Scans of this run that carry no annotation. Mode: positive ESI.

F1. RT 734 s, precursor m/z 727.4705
(87.0445,8)|(124.9995,3)|(146.9820,24)|(184.0425,3)|(184.0735,59)|(239.2395,3)|(258.1671,2)|(341.1864,2)|(361.2749,5)|(523.4747,7)|(545.4588,7)|(546.4540,3)|(585.5259,9)|(586.5310,6)|(589.5260,3)|(669.4439,5)|(670.4603,3)|(685.4388,68)|(686.3745,2)|(686.4409,29)|(687.4460,6)|(704.9778,3)|(724.4387,2)|(724.5297,10)|(724.9979,18)|(725.1387,3)|(725.5027,10)|(727.4716,100)

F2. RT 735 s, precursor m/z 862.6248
(184.0354,4)|(184.0733,38)|(185.0794,4)|(252.2725,20)|(253.2721,4)|(264.2692,100)|(265.2707,16)|(282.2790,17)|(315.1530,4)|(385.2738,4)|(441.2970,23)|(442.2996,6)|(502.5001,20)|(503.5030,5)|(504.5202,5)|(520.5095,62)|(521.5136,31)|(522.5174,4)|(538.5236,22)|(539.5283,10)|(804.5515,5)|(844.6218,18)|(845.6198,17)|(846.6283,6)|(858.6095,7)|(859.2025,7)|(859.6034,9)|(862.6328,12)

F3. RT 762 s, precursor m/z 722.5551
(81.0665,1)|(83.0881,1)|(87.0464,2)|(99.0765,1)|(115.0783,1)|(117.0947,2)|(131.0721,1)|(145.0999,1)|(184.0726,5)|(185.0810,2)|(186.0287,1)|(203.0549,2)|(245.1788,1)|(277.8601,1)|(279.2804,1)|(280.1448,1)|(293.1902,1)|(363.2894,3)|(364.2618,2)|(364.2960,1)|(367.1311,1)|(575.8207,1)|(585.5187,2)|(685.4253,3)|(719.4467,2)|(719.5681,2)|(720.0009,1)|(722.5544,100)

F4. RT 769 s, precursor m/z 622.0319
(125.9887,3)|(204.9754,4)|(235.1655,6)|(243.9477,7)|(245.9498,4)|(258.1576,5)|(269.9421,6)|(287.9596,4)|(289.9512,6)|(329.9547,10)|(331.3604,4)|(331.9009,4)|(331.9481,9)|(332.9424,6)|(355.9474,4)|(413.1543,5)|(415.9780,7)|(475.9851,5)|(477.9993,7)|(478.9879,4)|(539.9969,9)|(573.3650,9)|(600.7186,5)|(618.5164,4)|(619.3018,7)|(619.3671,48)|(620.3630,20)|(622.0290,100)

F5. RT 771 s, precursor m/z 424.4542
(133.0854,1)|(153.0221,1)|(157.0923,1)|(169.1519,1)|(172.1725,7)|(183.0334,1)|(200.0784,1)|(200.1669,2)|(200.2025,4)|(201.2038,1)|(208.9370,1)|(214.2218,3)|(215.1784,2)|(223.9953,1)|(228.2343,2)|(243.2856,2)|(257.2632,1)|(281.1508,2)|(284.2951,1)|(338.1611,1)|(359.1552,2)|(381.7939,1)|(394.2897,2)|(405.2157,1)|(408.4208,1)|(421.8318,3)|(422.1845,1)|(424.4520,100)

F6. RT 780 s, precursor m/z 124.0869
(83.0609,5)|(124.0874,100)

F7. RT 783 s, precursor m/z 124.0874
(84.0412,2)|(124.0866,100)

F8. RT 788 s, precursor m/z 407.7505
(81.0698,5)|(86.0990,7)|(125.0015,12)|(130.9961,5)|(140.9873,11)|(157.0187,5)|(163.0155,7)|(174.9849,5)|(184.0725,23)|(185.0119,5)|(186.9909,7)|(189.0033,9)|(191.0007,8)|(197.0100,5)|(211.0197,5)|(225.0395,8)|(227.0546,6)|(231.0531,4)|(239.0603,8)|(239.2394,7)|(256.0152,6)|(271.9919,7)|(335.1491,5)|(337.1689,100)|(338.1747,17)|(339.1621,27)|(340.1720,7)|(407.7488,16)

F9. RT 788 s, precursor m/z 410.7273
(86.0936,13)|(125.0017,17)|(154.9994,14)|(183.0239,15)|(184.0740,46)|(185.0112,23)|(189.0060,29)|(190.9996,26)|(191.0404,26)|(193.0081,13)|(198.9318,14)|(201.0057,14)|(203.0228,19)|(205.0209,14)|(211.0221,28)|(215.9617,18)|(217.9543,14)|(233.9697,22)|(241.0537,19)|(266.0922,13)|(337.1680,42)|(338.1704,60)|(339.1687,100)|(340.1631,26)|(341.1612,20)|(343.1654,14)|(360.1988,15)|(408.7508,40)

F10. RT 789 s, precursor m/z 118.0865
(105.9448,1)|(118.0866,100)

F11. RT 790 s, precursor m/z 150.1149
(81.0464,6)|(88.0775,6)|(116.9693,2)|(122.9629,5)|(126.9721,5)|(132.0996,14)|(132.1195,5)|(135.1060,10)|(150.1134,100)

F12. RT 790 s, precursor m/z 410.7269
(86.0968,24)|(95.0824,13)|(155.0039,13)|(163.0114,21)|(167.0009,13)|(176.9856,14)|(184.0749,27)|(187.0049,18)|(189.0118,18)|(195.0165,10)|(199.0058,14)|(199.0278,13)|(203.0215,20)|(213.9344,14)|(221.0968,10)|(225.0451,19)|(231.0692,12)|(241.0694,16)|(245.0433,11)|(253.0737,10)|(312.1950,11)|(337.1637,44)|(338.1713,44)|(339.1639,100)|(340.1664,30)|(341.1612,14)|(408.2486,38)|(408.7530,41)

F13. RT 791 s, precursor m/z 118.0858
(116.9722,10)|(117.9574,19)|(117.9796,3)|(118.0863,100)

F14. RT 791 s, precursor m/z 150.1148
(88.0755,6)|(97.9672,8)|(132.1022,8)|(150.1129,100)

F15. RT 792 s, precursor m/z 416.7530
(95.0836,33)|(152.1201,31)|(163.0159,47)|(174.9926,49)|(184.0743,87)|(185.0237,31)|(195.0683,31)|(201.0216,40)|(202.0078,33)|(211.0235,29)|(217.0352,40)|(228.9441,31)|(236.0621,41)|(241.0388,27)|(241.9639,29)|(256.0357,28)|(259.1018,34)|(263.0069,38)|(314.1821,35)|(329.1639,100)|(331.1083,27)|(337.1687,30)|(353.1339,33)|(357.1989,29)|(394.7568,64)|(398.7821,33)|(405.7022,44)|(406.7415,29)

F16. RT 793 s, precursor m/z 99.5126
(83.9951,13)|(88.0008,21)|(89.0021,14)|(97.0100,100)

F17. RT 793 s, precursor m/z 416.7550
(86.0959,31)|(97.0328,30)|(116.9856,30)|(169.0323,35)|(176.9853,42)|(179.0294,33)|(184.0759,33)|(185.0038,29)|(215.9397,38)|(217.0357,30)|(235.0412,35)|(242.9474,38)|(255.0575,35)|(263.0600,33)|(270.0140,36)|(309.1337,35)|(311.1270,46)|(313.1469,40)|(329.1606,100)|(331.1660,38)|(333.1740,37)|(334.1728,39)|(355.1929,31)|(363.1584,34)|(366.1536,31)|(366.7007,37)|(392.1942,35)|(395.7543,45)

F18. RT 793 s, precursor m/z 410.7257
(86.0970,24)|(95.0845,9)|(140.9841,9)|(143.0006,8)|(163.0145,10)|(169.0351,13)|(171.0261,11)|(174.9894,10)|(176.9860,14)|(178.9875,11)|(184.0719,21)|(185.0080,9)|(187.0006,10)|(189.0056,23)|(191.0025,19)|(203.0210,10)|(225.0435,13)|(230.9296,9)|(240.1007,10)|(259.9972,11)|(335.1494,8)|(337.1657,35)|(338.1704,16)|(339.1642,100)|(340.1649,20)|(341.1657,12)|(408.2519,8)|(408.7473,20)

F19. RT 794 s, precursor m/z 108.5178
(85.0046,15)|(87.0024,12)|(88.0032,14)|(97.0085,100)|(98.0136,47)|(98.9508,15)|(100.0140,13)|(101.0152,18)|(105.0110,6)|(106.0107,14)

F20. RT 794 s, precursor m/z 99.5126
(74.9373,4)|(88.0046,68)|(88.9992,15)|(97.0101,100)|(98.0073,14)

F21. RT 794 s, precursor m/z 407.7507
(86.0960,46)|(98.9844,9)|(125.0016,19)|(140.9843,10)|(142.9998,13)|(157.0145,9)|(163.0164,36)|(169.0136,8)|(171.0314,9)|(174.9936,13)|(181.0227,14)|(184.0737,54)|(185.0115,9)|(189.0051,23)|(203.0233,15)|(225.0451,13)|(240.0993,10)|(334.1685,52)|(335.1513,18)|(335.1749,17)|(337.1682,100)|(338.1738,18)|(339.1668,26)|(340.1656,9)|(341.1650,8)|(352.1785,21)|(353.1816,8)|(407.7482,47)

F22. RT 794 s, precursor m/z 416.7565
(86.1004,27)|(123.1191,22)|(125.0011,31)|(146.9677,19)|(159.0170,27)|(163.0187,40)|(165.0215,19)|(184.0737,37)|(187.0258,19)|(189.0075,39)|(203.0175,37)|(207.0664,36)|(209.0263,30)|(210.0798,24)|(217.0347,33)|(219.2072,22)|(231.0551,33)|(258.0099,20)|(267.0438,29)|(272.1176,20)|(279.9173,20)|(307.1261,24)|(311.1584,34)|(327.1127,23)|(329.1661,100)|(367.3881,20)|(369.1914,29)|(395.2501,19)

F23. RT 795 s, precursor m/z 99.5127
(78.9962,5)|(88.0045,16)|(89.0005,6)|(96.0141,8)|(97.0098,100)|(97.0537,4)|(98.0088,23)

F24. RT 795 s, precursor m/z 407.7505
(86.0963,23)|(124.9991,12)|(131.0015,5)|(140.9865,8)|(153.0200,6)|(155.0087,6)|(163.0143,22)|(174.9897,8)|(176.9891,6)|(181.0566,7)|(184.0737,24)|(185.0120,11)|(189.0076,30)|(190.0083,5)|(190.9985,10)|(199.0227,7)|(203.0213,7)|(205.0225,5)|(211.0267,8)|(225.0463,6)|(258.0056,8)|(334.1707,34)|(335.1521,10)|(337.1670,100)|(338.1730,18)|(339.1666,18)|(352.1801,21)|(407.7504,28)

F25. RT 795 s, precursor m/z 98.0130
(79.0177,15)|(84.9495,12)|(87.9875,15)|(88.0034,100)|(98.0120,28)

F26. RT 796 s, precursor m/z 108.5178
(80.9290,8)|(88.0052,21)|(88.0702,5)|(88.9981,6)|(96.0104,19)|(97.0120,34)|(98.0133,100)|(106.0152,25)

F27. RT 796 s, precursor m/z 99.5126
(74.9376,5)|(79.0009,4)|(87.9233,3)|(88.0045,33)|(92.9480,3)|(93.9556,2)|(97.0100,100)|(98.0080,11)

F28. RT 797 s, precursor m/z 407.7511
(81.0695,12)|(86.0959,27)|(125.0000,27)|(155.0008,8)|(163.0163,30)|(174.9890,20)|(183.0319,9)|(184.0744,40)|(185.0087,8)|(189.0060,32)|(191.0056,9)|(199.0023,12)|(203.0242,13)|(225.0444,13)|(241.0677,8)|(258.0035,9)|(284.0089,8)|(311.1941,8)|(334.1738,51)|(335.1686,20)|(337.1670,100)|(338.1693,24)|(339.1625,27)|(340.1562,8)|(341.1617,9)|(352.1830,17)|(353.1789,8)|(407.7534,29)

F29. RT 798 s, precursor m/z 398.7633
(86.0942,6)|(118.9207,2)|(124.9989,3)|(163.0165,16)|(166.0617,3)|(184.0724,4)|(198.9719,2)|(283.8763,3)|(313.2110,4)|(314.2086,3)|(319.1605,3)|(319.1942,16)|(320.1946,4)|(331.2187,11)|(332.2210,2)|(333.2288,2)|(337.1274,2)|(337.2065,100)|(338.2085,25)|(339.2146,7)|(355.2159,11)|(357.2315,3)|(398.7637,60)

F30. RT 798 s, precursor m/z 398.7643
(86.0956,5)|(125.0020,5)|(163.0166,7)|(257.1091,2)|(295.1931,3)|(311.2009,3)|(313.2063,4)|(319.1948,19)|(331.2159,10)|(337.1440,2)|(337.2066,100)|(338.2109,17)|(339.2166,6)|(345.2015,2)|(355.2188,15)|(356.2254,4)|(378.7537,3)|(396.7487,3)|(398.7633,54)

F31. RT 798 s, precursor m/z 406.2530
(86.0954,84)|(125.0004,30)|(142.9989,14)|(163.0163,58)|(181.0313,19)|(184.0737,76)|(188.9979,25)|(216.9438,15)|(231.0559,15)|(239.2413,18)|(240.9662,16)|(258.0086,15)|(273.0200,18)|(283.2662,17)|(293.1756,17)|(329.1987,34)|(334.1694,100)|(335.1676,59)|(337.1690,98)|(338.1696,22)|(339.1652,66)|(341.1578,20)|(343.1969,22)|(352.1813,24)|(361.2054,15)|(385.7574,46)|(394.7631,32)|(403.7459,15)

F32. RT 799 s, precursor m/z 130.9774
(78.9980,28)|(86.0939,28)|(93.0056,29)|(97.0138,80)|(107.9514,23)|(109.0155,31)|(119.0138,83)|(120.0265,100)|(121.9327,12)|(121.9645,23)

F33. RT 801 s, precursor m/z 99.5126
(74.9362,8)|(78.9902,7)|(79.0154,9)|(85.9049,10)|(87.0049,41)|(88.0020,27)|(88.0224,18)|(92.9467,20)|(96.0080,34)|(97.0101,100)|(97.0266,21)|(98.0065,34)

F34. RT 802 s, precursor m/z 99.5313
(78.9967,7)|(87.0049,12)|(88.0047,30)|(88.0238,29)|(93.0017,5)|(96.0097,19)|(96.1097,7)|(97.0108,100)|(98.0080,27)

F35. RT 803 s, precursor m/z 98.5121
(79.0166,9)|(83.9954,8)|(86.0054,11)|(87.0038,100)|(88.0061,9)|(88.0225,9)|(90.9502,21)|(91.0428,4)|(96.0097,74)|(96.9585,8)|(97.0086,34)

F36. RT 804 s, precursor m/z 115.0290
(74.9376,53)|(75.0293,34)|(90.9487,100)|(90.9995,26)|(92.9525,20)|(102.9439,22)|(103.0089,39)|(105.0239,25)|(108.9600,52)|(112.0138,24)

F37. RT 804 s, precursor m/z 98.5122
(79.0176,18)|(87.0051,100)|(93.0092,7)|(94.1008,3)|(96.0101,29)|(97.0068,6)

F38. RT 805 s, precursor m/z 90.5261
(79.0172,33)|(79.9974,13)|(87.0037,100)|(88.0237,70)

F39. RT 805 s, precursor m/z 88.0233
(74.9371,19)|(86.0082,100)

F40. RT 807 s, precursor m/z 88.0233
(77.9985,89)|(84.5177,100)

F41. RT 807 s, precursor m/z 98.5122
(86.0095,2)|(87.0042,100)|(88.0189,7)|(90.9479,19)|(95.0119,8)|(96.0095,62)|(97.0108,6)

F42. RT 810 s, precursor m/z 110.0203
(77.9989,5)|(86.0073,6)|(87.0046,100)|(90.9492,3)|(95.0123,3)|(96.0092,61)|(97.0109,6)|(98.0145,15)|(99.0132,23)|(99.9478,4)|(105.0137,8)|(106.0173,3)|(108.0175,2)|(110.0207,3)

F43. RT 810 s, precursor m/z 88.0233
(74.9360,22)|(77.0048,27)|(77.9992,100)|(82.9977,20)|(86.0080,82)

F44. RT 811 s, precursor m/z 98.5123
(77.9997,14)|(82.0133,2)|(86.0069,6)|(87.0041,70)|(87.1071,2)|(88.0033,3)|(88.0256,2)|(90.9470,8)|(93.0055,2)|(95.0186,2)|(96.0094,100)|(97.0121,4)

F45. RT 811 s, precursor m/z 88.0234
(77.9993,100)|(78.8521,40)|(86.0080,56)

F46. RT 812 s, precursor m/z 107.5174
(77.0023,10)|(77.9934,8)|(84.0158,63)|(86.0047,35)|(93.0206,100)|(94.0176,17)|(95.0153,11)|(96.0088,23)|(105.0265,21)

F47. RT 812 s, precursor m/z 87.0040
(74.9770,28)|(78.0032,34)|(80.0129,39)|(84.0160,100)|(87.0031,36)

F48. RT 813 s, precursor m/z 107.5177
(74.8772,11)|(75.0090,10)|(77.0035,10)|(86.0071,38)|(87.0036,25)|(90.9038,7)|(93.0191,100)|(94.9876,7)|(95.0120,37)|(96.0096,9)|(98.0095,12)|(99.0106,10)|(99.9488,8)|(104.0174,10)|(105.0309,48)

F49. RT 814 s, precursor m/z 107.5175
(82.9809,9)|(86.0057,13)|(86.0254,7)|(88.9547,7)|(90.9448,7)|(93.0205,100)|(94.9985,5)|(95.0119,13)|(95.0312,8)|(97.0155,7)|(104.0178,3)|(105.0310,35)

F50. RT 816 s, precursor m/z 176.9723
(84.9623,7)|(115.9796,13)|(125.0227,5)|(125.9641,5)|(131.0019,35)|(134.9302,7)|(134.9844,6)|(135.9314,7)|(143.9971,6)|(145.9226,6)|(145.9434,5)|(145.9661,6)|(146.9545,6)|(147.9642,5)|(149.0128,100)|(150.9773,5)|(151.9811,10)|(156.9861,7)|(158.9602,13)|(159.9729,12)|(161.9755,8)|(162.9848,6)|(163.9424,6)|(165.9971,6)|(167.0222,54)|(168.0296,6)|(172.9861,7)|(176.9729,19)

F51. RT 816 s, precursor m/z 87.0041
(75.0097,52)|(84.0125,100)|(87.0045,45)

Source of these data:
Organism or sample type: Mus musculus
Acquired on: Bruker impact HD (Q-TOF)
Preparation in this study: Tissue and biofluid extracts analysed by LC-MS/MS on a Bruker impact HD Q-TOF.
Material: fetal liver
Time: embryonic day 17.5
Treatment: saline (vehicle control)
Data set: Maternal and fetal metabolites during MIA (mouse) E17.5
